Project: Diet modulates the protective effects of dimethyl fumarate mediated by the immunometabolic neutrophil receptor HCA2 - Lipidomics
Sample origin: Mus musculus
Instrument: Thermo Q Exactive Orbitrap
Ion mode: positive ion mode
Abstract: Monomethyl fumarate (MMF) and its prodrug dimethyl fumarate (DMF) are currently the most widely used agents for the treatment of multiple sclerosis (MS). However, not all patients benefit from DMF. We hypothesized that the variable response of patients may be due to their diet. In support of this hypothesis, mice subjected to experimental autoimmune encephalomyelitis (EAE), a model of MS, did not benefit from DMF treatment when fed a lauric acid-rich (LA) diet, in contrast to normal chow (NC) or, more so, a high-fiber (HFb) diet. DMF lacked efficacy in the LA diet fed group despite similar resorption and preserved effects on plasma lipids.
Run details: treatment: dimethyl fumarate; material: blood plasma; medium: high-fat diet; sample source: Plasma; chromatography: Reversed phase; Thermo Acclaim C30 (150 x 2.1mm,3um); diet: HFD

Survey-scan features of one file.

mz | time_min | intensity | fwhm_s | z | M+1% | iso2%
1099.9006 | 14.43 | 3.6e5 | 17 | 1 | 100 | 56
912.6059 | 14.43 | 3.3e5 | 16 | - | - | -
690.5077 | 14.43 | 2.9e5 | 85 | - | - | -
589.5307 | 14.43 | 2.1e5 | 14 | - | - | -
648.6278 | 14.43 | 2.1e5 | 12 | - | - | -
782.6049 | 14.48 | 1.1e7 | 14 | 1 | 49 | 13
1078.9733 | 14.48 | 1.0e7 | 12 | 1 | 77 | 30
531.4770 | 14.48 | 8.9e6 | 12 | 1 | 35 | 6
569.4321 | 14.48 | 8.8e6 | 14 | 1 | 40 | 8
748.6211 | 14.48 | 6.2e6 | 25 | 1 | 44 | 11
1083.9284 | 14.48 | 5.4e6 | 14 | 1 | 75 | 28
591.4946 | 14.48 | 1.4e6 | 14 | 1 | 44 | -
663.4527 | 14.48 | 9.6e5 | 30 | 1 | 45 | 15
535.4716 | 14.48 | 9.2e5 | 14 | 1 | 32 | -
492.4411 | 14.48 | 7.8e5 | 12 | 1 | 33 | -
479.4090 | 14.48 | 6.5e5 | 14 | - | - | -
894.5561 | 14.48 | 6.4e5 | 14 | - | - | -
685.5505 | 14.48 | 4.8e5 | 90 | 1 | 40 | -
744.5907 | 14.48 | 4.8e5 | 14 | 1 | 43 | -
962.5420 | 14.48 | 4.6e5 | 14 | 1 | 45 | -
401.3407 | 14.48 | 3.7e5 | 12 | - | - | -
792.5905 | 14.48 | 2.9e5 | 12 | - | - | -
704.5577 | 14.48 | 2.8e5 | 12 | - | - | -
712.4888 | 14.48 | 2.1e5 | 73 | - | - | -
383.3308 | 14.48 | 2.1e5 | 95 | - | - | -
986.7207 | 14.53 | 6.4e6 | 15 | 1 | 64 | 21
821.6500 | 14.53 | 5.1e6 | 23 | - | - | -
792.6320 | 14.53 | 1.2e6 | 18 | 1 | 51 | -
889.6394 | 14.53 | 1.1e6 | 20 | - | - | -
756.5896 | 14.53 | 5.5e5 | 14 | 1 | 38 | -
957.6269 | 14.53 | 5.3e5 | 17 | 1 | 47 | -
853.6469 | 14.53 | 4.7e5 | 14 | - | - | -
770.6486 | 14.53 | 4.2e5 | 15 | 1 | 52 | -
1025.6151 | 14.53 | 3.1e5 | 18 | 1 | 71 | -
590.5862 | 14.53 | 2.7e5 | 12 | - | - | -
1093.6017 | 14.53 | 2.7e5 | 20 | - | - | -
906.6279 | 14.53 | 2.4e5 | 15 | - | - | -
607.3904 | 14.53 | 2.1e5 | 22 | - | - | -
577.5184 | 14.58 | 5.4e6 | 12 | 1 | 39 | 8
612.5561 | 14.58 | 3.3e6 | 15 | 1 | 42 | -
730.5743 | 14.58 | 2.3e6 | 15 | 1 | 41 | -
1147.9817 | 14.58 | 1.5e6 | 12 | 1 | 70 | -
640.6234 | 14.58 | 1.4e6 | 12 | 1 | 51 | -
752.6395 | 14.58 | 6.1e5 | 15 | 1 | 47 | -
1008.7026 | 14.58 | 5.5e5 | 12 | 1 | 80 | -
627.5338 | 14.58 | 4.6e5 | 12 | - | - | -
752.5575 | 14.58 | 4.5e5 | 15 | 1 | 52 | -
693.5430 | 14.58 | 3.4e5 | 22 | - | - | -
1030.6832 | 14.58 | 3.4e5 | 17 | 1 | 67 | -
774.5414 | 14.58 | 2.9e5 | 20 | - | - | -
864.6068 | 14.58 | 2.5e5 | 27 | 1 | 73 | -
806.6055 | 14.63 | 1.1e7 | 15 | 1 | 49 | 13
667.5269 | 14.63 | 3.5e6 | 15 | 1 | 44 | -
828.5875 | 14.63 | 2.0e6 | 15 | 1 | 49 | -
665.5867 | 14.63 | 1.4e6 | 15 | 1 | 43 | -
850.5723 | 14.63 | 1.2e6 | 12 | 1 | 51 | -
662.5717 | 14.63 | 1.0e6 | 15 | 1 | 51 | -
617.5850 | 14.63 | 9.8e5 | 17 | 1 | 48 | -
1212.0342 | 14.63 | 6.7e5 | 12 | 1 | 76 | -
972.7342 | 14.63 | 4.3e5 | 12 | - | - | -
633.4852 | 14.63 | 4.2e5 | 12 | - | - | -
918.5575 | 14.63 | 4.2e5 | 12 | - | - | -
816.6108 | 14.63 | 4.0e5 | 12 | 1 | 61 | -
838.5922 | 14.63 | 3.6e5 | 12 | 1 | 43 | -
994.7181 | 14.63 | 2.7e5 | 22 | - | - | -
860.5743 | 14.63 | 2.4e5 | 12 | - | - | -
850.6670 | 14.67 | 1.2e7 | 23 | 1 | 55 | -
774.6364 | 14.67 | 1.2e7 | 26 | 1 | 52 | 13
603.5345 | 14.67 | 9.6e6 | 11 | 1 | 42 | 9
638.5721 | 14.67 | 7.7e6 | 11 | 1 | 45 | 10
659.5009 | 14.67 | 1.7e6 | 11 | - | - | -
339.2889 | 14.67 | 1.4e6 | 15 | - | - | -
854.6604 | 14.67 | 5.4e5 | 24 | 1 | 55 | -
621.5450 | 14.67 | 3.0e5 | 11 | - | - | -
872.6498 | 14.72 | 2.2e6 | 15 | 1 | 48 | -
796.6185 | 14.72 | 2.0e6 | 17 | 1 | 55 | -
794.6418 | 14.72 | 1.4e6 | 38 | - | - | -
824.5543 | 14.72 | 1.2e6 | 12 | - | - | -
770.6032 | 14.72 | 6.1e5 | 34 | - | - | -
1456.2023 | 14.77 | 5.3e6 | 9 | 1 | 89 | 46
798.6368 | 14.77 | 3.0e6 | 18 | - | - | -
802.5726 | 14.77 | 2.6e6 | 12 | 1 | 47 | -
828.6433 | 14.77 | 2.3e6 | 18 | 1 | 49 | 19
1039.6273 | 14.77 | 1.5e6 | 23 | 1 | 49 | -
893.6221 | 14.77 | 1.1e6 | 20 | - | - | -
914.6184 | 14.77 | 6.5e5 | 18 | - | - | -
1107.6159 | 14.77 | 6.4e5 | 21 | 1 | 70 | -
918.6704 | 14.77 | 6.1e5 | 18 | - | - | -
820.6180 | 14.77 | 6.0e5 | 18 | - | - | -
706.5731 | 14.77 | 3.8e5 | 14 | - | - | -
830.5663 | 14.77 | 2.2e5 | 38 | - | - | -
846.6324 | 14.82 | 9.7e6 | 21 | 1 | 54 | -
851.6369 | 14.82 | 3.6e6 | 18 | 1 | 48 | 19
1716.3280 | 14.82 | 3.4e6 | 12 | 1 | 112 | 72
1648.8467 | 14.82 | 3.1e6 | 9 | 1 | 71 | -
1275.9974 | 14.82 | 3.0e6 | 12 | 2 | 175 | -
1593.2661 | 14.82 | 3.0e6 | 11 | 1 | 106 | 64
1659.3100 | 14.82 | 2.7e6 | 12 | 1 | 91 | 74
971.6402 | 14.82 | 2.6e6 | 23 | 1 | 58 | 15
836.1651 | 14.82 | 2.4e6 | 18 | 1 | 18 | -
1637.3291 | 14.82 | 2.2e6 | 12 | 1 | 96 | 65
1643.7870 | 14.82 | 1.7e6 | 9 | - | - | -
1615.2469 | 14.82 | 1.5e6 | 11 | 1 | 98 | 64
920.6429 | 14.82 | 1.3e6 | 20 | - | - | -
1284.9937 | 14.82 | 1.2e6 | 12 | 2 | 82 | -
1247.9910 | 14.82 | 1.2e6 | 15 | - | - | -
1644.2862 | 14.82 | 1.2e6 | 12 | 1 | 51 | -
1309.9926 | 14.82 | 1.1e6 | 12 | 2 | 171 | -
1683.8403 | 14.82 | 1.0e6 | 12 | - | - | -
1635.3220 | 14.82 | 9.7e5 | 21 | 1 | 62 | -
1637.2266 | 14.82 | 9.6e5 | 11 | 1 | 134 | -
1677.2846 | 14.82 | 9.4e5 | 15 | - | - | -
870.1609 | 14.82 | 8.3e5 | 12 | - | - | -
1619.2803 | 14.82 | 7.3e5 | 18 | 1 | 47 | -
1271.9905 | 14.82 | 6.6e5 | 12 | 2 | 110 | -
1281.4825 | 14.82 | 5.2e5 | 12 | - | - | -
1343.9864 | 14.82 | 4.9e5 | 12 | 2 | 179 | -
985.6565 | 14.82 | 4.8e5 | 18 | - | - | -
897.6347 | 14.82 | 4.7e5 | 20 | - | - | -
938.1462 | 14.82 | 3.8e5 | 12 | - | - | -
961.6117 | 14.82 | 3.5e5 | 18 | - | - | -
988.6310 | 14.82 | 3.0e5 | 18 | - | - | -
916.6778 | 14.82 | 3.0e5 | 12 | - | - | -
795.6089 | 14.82 | 2.3e5 | 21 | - | - | -
876.6823 | 14.87 | 1.1e7 | 20 | 1 | 57 | 16
1242.0031 | 14.87 | 6.7e6 | 12 | 2 | 165 | -
962.7192 | 14.87 | 3.2e6 | 15 | 1 | 62 | 21
2298.5961 | 14.87 | 2.0e6 | 9 | - | - | -
1589.1141 | 14.87 | 1.9e6 | 12 | 1 | 62 | -
1577.6220 | 14.87 | 1.5e6 | 12 | 2 | 178 | -
776.5907 | 14.87 | 1.3e6 | 15 | 1 | 64 | -
1182.2743 | 14.87 | 1.2e6 | 15 | 2 | 130 | -
1466.9059 | 14.87 | 1.0e6 | 12 | 1 | 87 | 70
795.6749 | 14.87 | 9.9e5 | 15 | 1 | 68 | -
1171.7858 | 14.87 | 8.8e5 | 12 | - | - | -
1590.6191 | 14.87 | 8.5e5 | 9 | - | - | -
815.7694 | 14.87 | 7.2e5 | 12 | - | - | -
872.7312 | 14.87 | 7.0e5 | 15 | 1 | 67 | -
775.9348 | 14.87 | 5.4e5 | 12 | 2 | 112 | -
780.5527 | 14.87 | 5.2e5 | 44 | - | - | -
718.6090 | 14.87 | 4.5e5 | 18 | - | - | -
1712.3417 | 14.87 | 4.3e5 | 15 | - | - | -
2319.5765 | 14.87 | 4.1e5 | 12 | - | - | -
1506.8992 | 14.91 | 1.2e7 | 15 | 1 | 82 | 40
744.6256 | 14.91 | 2.3e6 | 26 | 1 | 54 | 16
591.5703 | 14.91 | 1.1e6 | 15 | 1 | 51 | -
1545.2644 | 14.91 | 5.7e5 | 15 | - | - | -
1631.3153 | 14.91 | 5.6e5 | 18 | - | - | -
754.5698 | 14.91 | 5.3e5 | 12 | - | - | -
832.6185 | 14.91 | 4.1e5 | 18 | - | - | -
913.6084 | 14.91 | 3.9e5 | 20 | - | - | -
766.6069 | 14.91 | 3.2e5 | 27 | - | - | -
732.5890 | 14.97 | 3.4e6 | 15 | 1 | 39 | -
808.6213 | 14.97 | 2.3e6 | 15 | - | - | -
585.4291 | 14.97 | 1.7e6 | 9 | - | - | -
898.6660 | 14.97 | 1.3e6 | 23 | 1 | 56 | -
1482.2172 | 14.97 | 1.1e6 | 12 | - | - | -
667.6018 | 14.97 | 1.0e6 | 12 | 1 | 33 | -
1528.8795 | 14.97 | 7.5e5 | 12 | 1 | 91 | -
921.6466 | 14.97 | 6.9e5 | 26 | - | - | -
1653.3103 | 14.97 | 4.7e5 | 15 | - | - | -
830.5990 | 14.97 | 3.7e5 | 12 | - | - | -
1625.2887 | 15.02 | 1.6e6 | 15 | - | - | -
994.7241 | 15.02 | 1.5e6 | 12 | 1 | 62 | -
669.5415 | 15.02 | 1.3e6 | 12 | - | - | -
1230.0021 | 15.02 | 9.8e5 | 9 | - | - | -
664.5864 | 15.02 | 8.9e5 | 12 | - | - | -
906.6159 | 15.02 | 7.4e5 | 24 | 1 | 72 | -
890.6616 | 15.02 | 7.2e5 | 15 | - | - | -
629.5494 | 15.02 | 6.4e5 | 12 | - | - | -
1282.8418 | 15.02 | 3.7e5 | 15 | - | - | -
790.7087 | 15.02 | 3.0e5 | 12 | - | - | -
1622.3279 | 15.06 | 5.5e6 | 15 | 1 | 108 | 59
838.6283 | 15.06 | 5.2e6 | 22 | 1 | 56 | -
643.5268 | 15.06 | 2.9e6 | 15 | - | - | -
842.6624 | 15.06 | 2.8e6 | 25 | 1 | 57 | 15
1599.2746 | 15.06 | 1.9e6 | 18 | 1 | 70 | -
880.6009 | 15.06 | 1.8e6 | 18 | 1 | 55 | 12
603.5341 | 15.06 | 1.7e6 | 15 | - | - | -
819.6934 | 15.06 | 1.6e6 | 15 | 1 | 56 | -
638.5719 | 15.06 | 1.5e6 | 15 | - | - | -
1600.3519 | 15.06 | 1.4e6 | 12 | 1 | 124 | 67
1215.9908 | 15.06 | 9.7e5 | 12 | 2 | 155 | -
616.5636 | 15.06 | 9.2e5 | 9 | - | - | -
1603.3061 | 15.06 | 8.3e5 | 18 | 1 | 91 | -
1627.2884 | 15.06 | 8.0e5 | 12 | - | - | -
1217.9777 | 15.06 | 7.2e5 | 9 | - | - | -
1691.3240 | 15.06 | 6.9e5 | 24 | - | - | -
1249.9827 | 15.06 | 6.1e5 | 15 | 2 | 167 | -
909.5732 | 15.06 | 6.0e5 | 12 | - | - | -
576.5705 | 15.06 | 5.6e5 | 12 | - | - | -
935.5913 | 15.06 | 5.4e5 | 18 | - | - | -
1217.4948 | 15.06 | 5.4e5 | 12 | - | - | -
1263.4938 | 15.06 | 5.3e5 | 12 | - | - | -
1634.3042 | 15.06 | 4.5e5 | 18 | - | - | -
1694.2816 | 15.06 | 4.3e5 | 12 | - | - | -
788.7694 | 15.06 | 3.8e5 | 15 | - | - | -
771.6423 | 15.06 | 3.8e5 | 31 | - | - | -
841.6743 | 15.06 | 3.6e5 | 12 | - | - | -
1305.9756 | 15.06 | 3.4e5 | 27 | - | - | -
948.5887 | 15.06 | 2.0e5 | 18 | - | - | -
877.6377 | 15.11 | 9.2e6 | 15 | 1 | 50 | 14
1596.3113 | 15.11 | 8.9e6 | 12 | 1 | 94 | 52
756.5903 | 15.11 | 4.0e6 | 12 | 1 | 46 | -
1574.3293 | 15.11 | 2.7e6 | 12 | 1 | 101 | 50
945.6257 | 15.11 | 2.0e6 | 18 | 1 | 55 | -
1430.1863 | 15.11 | 2.0e6 | 12 | 1 | 98 | 58
1569.2692 | 15.11 | 1.7e6 | 13 | 1 | 107 | 56
1203.4840 | 15.11 | 1.4e6 | 12 | 2 | 102 | -
825.6219 | 15.11 | 1.4e6 | 15 | 1 | 53 | 29
1237.4791 | 15.11 | 1.3e6 | 12 | - | - | -
894.6279 | 15.11 | 1.2e6 | 21 | 1 | 40 | -
1665.3002 | 15.11 | 1.1e6 | 12 | - | - | -
750.5754 | 15.11 | 1.1e6 | 15 | 1 | 42 | -
1577.2862 | 15.11 | 9.3e5 | 12 | 1 | 80 | 67
810.1529 | 15.11 | 9.0e5 | 15 | - | - | -
1609.2997 | 15.11 | 8.6e5 | 12 | 1 | 104 | 84
769.6572 | 15.11 | 8.3e5 | 15 | - | - | -
891.6565 | 15.11 | 7.4e5 | 18 | - | - | -
1271.4787 | 15.11 | 6.9e5 | 27 | - | - | -
832.5817 | 15.11 | 6.6e5 | 58 | 1 | 49 | -
867.6088 | 15.11 | 6.6e5 | 18 | 1 | 64 | 46
778.5737 | 15.11 | 6.4e5 | 9 | - | - | -
1639.2536 | 15.11 | 5.9e5 | 13 | - | - | -
1618.2666 | 15.11 | 5.5e5 | 30 | - | - | -
1251.4823 | 15.11 | 3.9e5 | 12 | - | - | -
846.7175 | 15.11 | 3.3e5 | 18 | - | - | -
1027.6285 | 15.11 | 3.3e5 | 18 | - | - | -
800.5531 | 15.11 | 3.2e5 | 13 | - | - | -
1667.2717 | 15.11 | 2.8e5 | 12 | - | - | -
897.5900 | 15.11 | 2.5e5 | 21 | - | - | -
822.6323 | 15.16 | 4.6e6 | 18 | 1 | 53 | -
641.5865 | 15.16 | 4.5e6 | 13 | 1 | 46 | 13
804.5865 | 15.16 | 2.9e6 | 13 | 1 | 52 | -
826.5681 | 15.16 | 1.6e6 | 13 | 1 | 36 | -
1013.6129 | 15.16 | 1.2e6 | 21 | 1 | 55 | -
1591.2479 | 15.16 | 1.1e6 | 13 | 1 | 112 | -
1613.2315 | 15.16 | 8.3e5 | 13 | 1 | 102 | -
601.5157 | 15.16 | 7.5e5 | 10 | - | - | -
870.6346 | 15.16 | 6.0e5 | 21 | 1 | 54 | -
861.6839 | 15.16 | 5.4e5 | 16 | - | - | -
894.5594 | 15.16 | 5.3e5 | 13 | - | - | -
962.6165 | 15.16 | 3.6e5 | 21 | 1 | 56 | -
962.5429 | 15.16 | 3.4e5 | 13 | - | - | -
844.1474 | 15.16 | 2.6e5 | 13 | - | - | -
1003.5838 | 15.16 | 2.0e5 | 23 | - | - | -
630.6185 | 15.22 | 5.8e6 | 12 | 1 | 46 | 9
1619.3271 | 15.22 | 5.3e6 | 10 | 1 | 102 | 61
892.6802 | 15.22 | 3.7e6 | 17 | 1 | 57 | 18
668.5954 | 15.22 | 3.3e6 | 12 | 1 | 44 | -
839.6998 | 15.22 | 2.0e6 | 16 | 1 | 62 | 15
628.6030 | 15.22 | 1.9e6 | 10 | 1 | 39 | -
1645.3444 | 15.22 | 1.2e6 | 13 | 1 | 87 | -
1643.3436 | 15.22 | 9.8e5 | 10 | - | - | -
853.6863 | 15.22 | 9.7e5 | 40 | - | - | -
646.6128 | 15.22 | 8.6e5 | 10 | 1 | 40 | -
914.6619 | 15.22 | 8.3e5 | 12 | 1 | 39 | -
1012.7360 | 15.22 | 7.4e5 | 10 | - | - | -
1081.5996 | 15.22 | 6.0e5 | 21 | 1 | 69 | -
1632.3101 | 15.22 | 4.9e5 | 10 | 1 | 119 | -
836.6167 | 15.22 | 4.9e5 | 34 | - | - | -
1149.5910 | 15.22 | 4.1e5 | 15 | - | - | -
1688.3162 | 15.22 | 3.8e5 | 10 | - | - | -
862.6714 | 15.22 | 3.5e5 | 26 | - | - | -
959.6417 | 15.22 | 3.2e5 | 21 | 1 | 66 | -
792.6714 | 15.27 | 1.0e7 | 12 | 1 | 58 | 18
812.6923 | 15.27 | 1.2e6 | 12 | - | - | -
612.6079 | 15.27 | 8.7e5 | 12 | - | - | -
890.6220 | 15.27 | 4.3e5 | 18 | - | - | -
685.5372 | 15.32 | 8.7e5 | 13 | 1 | 47 | -
680.5836 | 15.32 | 5.6e5 | 13 | 1 | 43 | -
1195.8415 | 15.32 | 5.3e5 | 13 | - | - | -
1217.8239 | 15.32 | 5.0e5 | 13 | - | - | -
693.5427 | 15.32 | 2.6e5 | 13 | - | - | -
996.7432 | 15.36 | 1.0e6 | 13 | 1 | 67 | 27
529.4620 | 15.40 | 4.4e6 | 13 | 1 | 38 | 8
671.5228 | 15.40 | 3.2e6 | 13 | 1 | 47 | 11
666.5675 | 15.40 | 2.3e6 | 13 | 1 | 44 | 9
569.4544 | 15.40 | 1.3e6 | 13 | 1 | 39 | -
828.5880 | 15.40 | 6.6e5 | 13 | 1 | 52 | -
473.3990 | 15.40 | 5.7e5 | 13 | - | - | -
555.5813 | 15.40 | 5.5e5 | 13 | - | - | -
694.5977 | 15.40 | 4.4e5 | 10 | - | - | -
938.5456 | 15.40 | 3.3e5 | 17 | - | - | -
766.6563 | 15.43 | 1.2e7 | 13 | 1 | 51 | 14
784.6674 | 15.43 | 9.8e6 | 13 | 1 | 51 | 13
758.6066 | 15.43 | 8.0e6 | 10 | 1 | 46 | 11
604.6030 | 15.43 | 5.1e6 | 13 | 1 | 45 | 10
806.6092 | 15.43 | 3.3e6 | 10 | 1 | 49 | -
617.5871 | 15.43 | 2.6e6 | 10 | 1 | 45 | 10
780.5891 | 15.43 | 1.6e6 | 16 | 1 | 49 | -
642.5801 | 15.43 | 1.3e6 | 11 | 1 | 41 | -
802.5713 | 15.43 | 1.0e6 | 13 | 1 | 44 | -
586.5924 | 15.43 | 8.6e5 | 13 | 1 | 43 | -
545.4568 | 15.43 | 8.1e5 | 13 | 1 | 54 | -
1593.3182 | 15.43 | 6.2e5 | 10 | 1 | 79 | -
870.5579 | 15.43 | 4.6e5 | 10 | 1 | 40 | -
874.6321 | 15.43 | 4.5e5 | 10 | - | - | -
602.5877 | 15.43 | 4.0e5 | 13 | - | - | -
850.5711 | 15.43 | 3.7e5 | 10 | 1 | 64 | -
620.5980 | 15.43 | 2.9e5 | 13 | - | - | -
1010.6113 | 15.43 | 2.8e5 | 11 | - | - | -
622.6136 | 15.43 | 2.8e5 | 13 | 1 | 54 | -
866.6633 | 15.49 | 7.8e6 | 15 | 1 | 58 | -
970.7265 | 15.49 | 2.6e6 | 11 | 1 | 67 | 26
1619.3270 | 15.49 | 1.6e6 | 11 | 1 | 112 | 64
888.6456 | 15.49 | 1.4e6 | 13 | 1 | 55 | -
788.6189 | 15.49 | 1.2e6 | 65 | - | - | -
872.6505 | 15.49 | 1.2e6 | 15 | 1 | 57 | -
654.6398 | 15.49 | 5.8e5 | 11 | 1 | 52 | -
992.7093 | 15.49 | 5.3e5 | 11 | 1 | 46 | -
669.6199 | 15.49 | 5.1e5 | 13 | 1 | 55 | -
820.6203 | 15.49 | 3.3e5 | 17 | 1 | 55 | -
956.6329 | 15.49 | 2.5e5 | 15 | 1 | 82 | -
854.6931 | 15.49 | 2.2e5 | 35 | - | - | -
918.6952 | 15.49 | 1.9e5 | 17 | 1 | 93 | -
933.7161 | 15.49 | 1.9e5 | 18 | 1 | 56 | -
906.2598 | 15.54 | 7.9e6 | 12 | 1 | 88 | 77
850.6683 | 15.54 | 6.1e6 | 18 | 1 | 53 | -
903.6554 | 15.54 | 3.2e6 | 16 | 1 | 53 | 19
971.6433 | 15.54 | 1.1e6 | 16 | 1 | 58 | 21
1039.6304 | 15.54 | 7.0e5 | 18 | 1 | 66 | 29
920.6449 | 15.54 | 5.1e5 | 16 | 1 | 45 | 24
1107.6181 | 15.54 | 4.7e5 | 18 | 1 | 57 | -
1175.6070 | 15.54 | 2.7e5 | 22 | - | - | -
886.6686 | 15.54 | 2.3e5 | 14 | - | - | -
988.6310 | 15.54 | 2.1e5 | 14 | - | - | -
1053.6463 | 15.54 | 2.1e5 | 25 | 1 | 62 | -
562.5195 | 15.54 | 2.0e5 | 9 | - | - | -
762.6384 | 15.54 | 2.0e5 | 22 | 1 | 47 | -
985.6596 | 15.54 | 2.0e5 | 30 | - | - | -
695.5586 | 15.54 | 1.9e5 | 18 | - | - | -
864.6849 | 15.59 | 8.6e5 | 18 | 1 | 62 | -
902.7002 | 15.59 | 7.7e5 | 20 | 1 | 62 | -
758.6427 | 15.59 | 4.1e5 | 40 | - | - | -
750.4086 | 15.59 | 2.7e5 | 17 | - | - | -
893.6261 | 15.59 | 2.7e5 | 18 | - | - | -
900.6851 | 15.62 | 4.3e5 | 19 | 1 | 57 | -
828.6729 | 15.62 | 2.4e5 | 16 | - | - | -
1079.9003 | 15.64 | 5.1e5 | 8 | 1 | 96 | 42
721.5743 | 15.64 | 2.8e5 | 8 | 1 | 55 | -
551.4443 | 15.64 | 2.2e5 | 8 | - | - | -
685.4370 | 15.66 | 7.2e5 | 13 | 1 | 42 | 12
1498.9388 | 15.66 | 5.9e5 | 11 | 1 | 83 | 35
794.6081 | 15.66 | 3.3e5 | 13 | 1 | 47 | -
1520.9201 | 15.66 | 3.0e5 | 11 | 1 | 105 | 53
1515.9635 | 15.66 | 3.0e5 | 11 | 1 | 77 | 48
666.6412 | 15.73 | 1.1e6 | 12 | 1 | 46 | 13
842.6649 | 15.76 | 6.3e6 | 17 | 1 | 54 | 15
827.7028 | 15.76 | 4.3e6 | 17 | 1 | 55 | 15
808.6237 | 15.76 | 2.7e6 | 17 | 1 | 44 | 11
688.6232 | 15.76 | 1.5e6 | 14 | 1 | 42 | 12
849.6853 | 15.76 | 9.8e5 | 20 | - | - | -
593.5998 | 15.76 | 9.8e5 | 10 | 1 | 45 | 8
864.6469 | 15.76 | 8.8e5 | 20 | 1 | 51 | -
839.6738 | 15.76 | 6.2e5 | 20 | - | - | -
830.6050 | 15.76 | 5.7e5 | 17 | 1 | 53 | -
946.7291 | 15.76 | 5.2e5 | 10 | 1 | 57 | 23
615.5815 | 15.76 | 5.1e5 | 10 | 1 | 41 | -
667.6048 | 15.76 | 4.5e5 | 12 | 1 | 53 | -
852.5880 | 15.76 | 4.0e5 | 20 | 1 | 54 | -
917.6725 | 15.76 | 3.5e5 | 29 | 1 | 41 | -
727.4845 | 15.76 | 2.4e5 | 25 | 1 | 50 | -
789.6863 | 15.80 | 3.4e6 | 17 | 1 | 49 | 13
832.6657 | 15.80 | 1.4e6 | 11 | 1 | 54 | 28
972.7447 | 15.80 | 1.0e6 | 12 | 1 | 73 | 27
811.6674 | 15.80 | 6.9e5 | 20 | 1 | 48 | -
784.6245 | 15.80 | 6.5e5 | 13 | 1 | 56 | -
792.6715 | 15.80 | 4.3e5 | 11 | 1 | 44 | 17
752.6213 | 15.80 | 4.3e5 | 10 | - | - | -
992.7642 | 15.80 | 3.7e5 | 10 | 1 | 66 | -
810.6864 | 15.80 | 3.3e5 | 11 | - | - | -
932.6354 | 15.80 | 2.7e5 | 17 | 1 | 49 | -
1014.7479 | 15.80 | 2.5e5 | 12 | 1 | 49 | -
630.6200 | 15.80 | 2.4e5 | 13 | 1 | 46 | -
706.5050 | 15.80 | 1.9e5 | 32 | - | - | -
656.5972 | 15.82 | 7.6e5 | 11 | 1 | 40 | 10
616.6050 | 15.82 | 3.2e5 | 11 | 1 | 40 | -
634.6152 | 15.82 | 2.1e5 | 9 | 1 | 42 | -
593.4558 | 15.82 | 2.0e5 | 11 | 1 | 45 | -
858.6392 | 15.86 | 2.6e5 | 12 | 1 | 62 | -
840.6815 | 15.89 | 4.5e5 | 24 | 1 | 42 | -
619.6033 | 15.89 | 3.5e5 | 12 | 1 | 44 | -
894.6983 | 15.89 | 2.8e5 | 29 | 1 | 76 | -
662.6068 | 15.92 | 2.0e6 | 11 | 1 | 44 | 11
640.6248 | 15.92 | 1.7e6 | 11 | 1 | 44 | 10
879.7042 | 15.92 | 4.6e5 | 23 | - | - | -
705.5018 | 15.92 | 4.2e5 | 28 | - | - | -
836.6171 | 15.92 | 2.9e5 | 40 | - | - | -
622.6140 | 15.92 | 2.4e5 | 13 | 1 | 52 | -
746.6068 | 15.95 | 7.7e5 | 20 | 1 | 45 | -
923.6793 | 15.95 | 2.5e5 | 13 | - | - | -
833.7098 | 16.01 | 3.1e6 | 13 | 1 | 51 | 16
959.6421 | 16.01 | 2.0e6 | 17 | 1 | 56 | 15
855.6925 | 16.01 | 9.5e5 | 14 | 1 | 43 | -
804.6485 | 16.01 | 7.3e5 | 16 | 1 | 62 | -
684.6503 | 16.01 | 6.7e5 | 11 | 1 | 50 | -
1163.6055 | 16.01 | 4.9e5 | 17 | 1 | 73 | 34
846.7049 | 16.01 | 4.5e5 | 13 | 1 | 66 | -
808.6618 | 16.01 | 3.3e5 | 11 | - | - | -
